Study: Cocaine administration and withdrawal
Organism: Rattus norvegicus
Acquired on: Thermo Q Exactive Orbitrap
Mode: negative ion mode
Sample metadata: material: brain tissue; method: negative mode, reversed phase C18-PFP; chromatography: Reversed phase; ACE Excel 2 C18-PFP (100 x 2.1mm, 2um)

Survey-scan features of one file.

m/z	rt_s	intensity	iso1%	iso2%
404.2	33	7.4e3	-	-
205.0	33	2.8e4	12	-
276.1	33	1.2e4	-	-
191.0	33	9.5e3	-	-
237.1	33	6.2e3	-	-
422.1	33	6.1e3	-	-
579.0	34	7.8e3	21	18
303.1	34	2.5e4	20	-
461.1	35	8.3e3	-	-
650.4	35	7.6e3	-	-
133.0	35	3.7e4	-	-
319.1	35	2.2e4	-	-
519.0	35	1.6e4	-	-
153.0	35	1.0e4	-	-
145.0	35	7.5e3	-	-
586.5	36	3.7e4	-	-
117.1	36	3.5e4	-	-
440.8	36	3.2e4	-	-
552.6	36	2.8e4	-	-
115.1	36	2.7e4	-	-
560.0	36	1.7e4	-	-
417.0	36	1.6e4	-	-
593.1	36	1.3e4	-	-
616.8	36	1.0e4	26	12
514.9	36	5.8e3	-	-
406.9	36	5.5e3	-	-
562.2	36	3.3e4	-	-
294.9	36	2.3e4	-	-
199.1	36	1.8e4	-	-
327.0	36	1.7e4	-	-
593.7	36	1.6e4	22	-
424.8	36	1.1e4	-	-
421.2	36	1.1e4	-	-
660.5	36	9.7e3	-	-
169.1	36	9.2e3	-	-
584.5	36	5.5e3	-	-
484.8	37	3.6e4	-	-
531.9	37	3.3e4	-	-
680.6	37	2.0e4	-	-
629.7	37	1.7e4	-	-
515.5	37	1.7e4	-	-
626.5	37	1.5e4	-	-
551.6	37	1.4e4	-	-
433.9	37	1.3e4	-	-
613.6	37	1.3e4	-	-
433.1	37	1.2e4	-	-
632.9	37	9.2e3	-	-
126.6	37	8.0e3	-	-
691.4	37	7.4e3	-	-
507.7	37	5.7e3	-	-
504.7	37	2.8e4	-	-
430.1	37	2.7e4	-	-
573.7	37	2.3e4	-	-
254.1	37	2.3e4	-	-
634.0	37	1.7e4	-	-
157.0	37	1.7e4	-	-
203.0	37	1.1e4	-	-
316.0	37	1.1e4	-	-
676.9	37	1.1e4	20	-
318.1	37	1.1e4	-	-
446.6	37	9.8e3	-	-
636.6	37	8.6e3	-	-
250.1	37	6.3e3	-	-
160.1	37	3.3e4	-	-
591.8	37	3.3e4	-	-
257.1	37	3.0e4	-	-
329.0	37	2.5e4	-	-
190.0	37	2.2e4	-	-
427.0	37	2.1e4	-	-
623.0	37	2.0e4	-	-
158.9	38	3.4e4	-	-
391.9	38	3.3e4	-	-
207.1	38	2.6e4	-	-
191.1	38	1.6e4	-	-
154.0	38	1.6e4	-	-
232.1	38	1.4e4	-	-
364.0	38	3.1e4	-	-
253.1	38	2.8e4	-	-
413.0	38	2.6e4	-	-
204.1	38	2.0e4	-	-
271.1	39	3.7e4	-	-
355.0	39	2.6e4	-	-
480.0	39	1.8e4	-	-
309.1	39	1.5e4	-	-
208.0	39	3.1e4	-	-
230.0	39	2.9e4	-	-
805.7	39	2.8e4	78	-
144.0	39	2.8e4	-	-
535.9	39	2.2e4	-	-
629.0	39	2.0e4	-	-
717.9	39	2.0e4	-	-
519.9	39	2.0e4	-	-
420.9	39	1.8e4	-	-
573.7	39	1.8e4	-	-
515.9	39	1.8e4	-	-
303.3	39	1.8e4	-	-
562.8	39	1.7e4	-	-
393.0	39	1.6e4	-	-
499.7	39	1.6e4	-	-
569.0	39	1.4e4	-	-
983.5	39	1.4e4	-	-
351.9	39	3.7e4	-	-
711.7	39	3.6e4	41	-
916.9	39	3.4e4	32	-
643.9	39	3.2e4	48	-
377.0	39	3.2e4	-	-
272.0	39	3.2e4	-	-
707.7	39	3.2e4	-	-
272.9	39	3.1e4	-	-
319.9	39	3.1e4	-	-
541.9	39	3.1e4	-	-
838.5	39	2.8e4	-	-
432.9	39	2.7e4	-	-
715.8	39	2.7e4	-	-
949.6	39	2.7e4	-	-
726.5	39	2.7e4	55	-
295.0	39	2.7e4	-	-
447.9	39	2.7e4	-	-
913.1	39	2.6e4	-	-
738.0	39	2.6e4	-	-
221.0	39	2.6e4	-	-
679.1	39	2.6e4	-	-
329.9	39	2.6e4	-	-
698.8	39	2.6e4	-	-
482.8	39	2.5e4	-	-
473.9	39	2.5e4	-	-
817.9	39	2.5e4	-	-
665.8	39	2.5e4	-	-
200.2	39	2.5e4	-	-
434.9	39	2.4e4	-	-
771.9	39	2.4e4	49	-
731.9	39	2.3e4	-	-
524.0	39	2.3e4	-	-
310.0	39	2.3e4	-	-
873.4	39	2.3e4	-	-
733.6	39	2.3e4	-	-
490.7	39	2.2e4	-	-
419.1	39	2.2e4	-	-
695.7	39	2.2e4	-	-
566.9	39	2.2e4	-	-
826.8	39	2.2e4	-	-
809.4	39	2.2e4	-	-
641.0	39	2.1e4	-	-
963.7	39	2.1e4	-	-
704.9	39	2.1e4	-	-
654.8	39	2.1e4	-	-
525.8	39	2.1e4	-	-
663.0	39	2.1e4	-	-
748.8	39	2.1e4	-	-
226.0	39	2.1e4	-	-
961.5	39	2.1e4	-	-
699.6	39	2.0e4	-	-
370.9	39	2.0e4	-	-
720.1	39	2.0e4	-	-
458.9	39	2.0e4	-	-
296.0	39	2.0e4	-	-
846.7	39	2.0e4	-	-
205.0	39	2.0e4	-	-
416.9	39	2.0e4	-	-
559.9	39	2.0e4	-	-
675.7	39	1.9e4	-	-
763.1	39	1.9e4	77	-
563.8	39	1.9e4	-	-
747.0	39	1.9e4	-	-
756.9	39	1.9e4	-	-
498.9	39	1.9e4	-	-
863.0	39	1.9e4	-	-
470.9	39	1.9e4	-	-
674.7	39	1.8e4	-	-
885.8	39	1.8e4	-	-
857.0	39	1.8e4	-	-
379.9	39	1.8e4	-	-
595.9	39	1.7e4	-	-
706.1	39	1.7e4	-	-
592.8	39	1.7e4	-	-
638.9	39	1.7e4	-	-
545.9	39	1.7e4	-	-
213.0	39	1.6e4	-	-
266.1	39	1.6e4	-	-
553.8	39	1.6e4	-	-
440.0	39	1.6e4	-	-
520.9	39	1.6e4	-	-
682.9	39	1.6e4	-	-
476.9	39	1.6e4	-	-
202.1	39	1.6e4	-	-
747.9	39	1.5e4	-	-
600.8	39	1.5e4	-	-
556.0	39	1.5e4	-	-
887.6	39	1.4e4	-	-
642.9	39	1.3e4	-	-
444.2	39	1.2e4	-	-
646.2	39	1.2e4	-	-
897.8	40	3.5e4	-	-
252.0	40	3.4e4	-	-
404.9	40	3.4e4	-	-
464.9	40	3.2e4	-	-
557.2	40	3.1e4	-	-
288.0	40	3.1e4	-	-
314.0	40	3.1e4	-	-
292.0	40	3.0e4	-	-
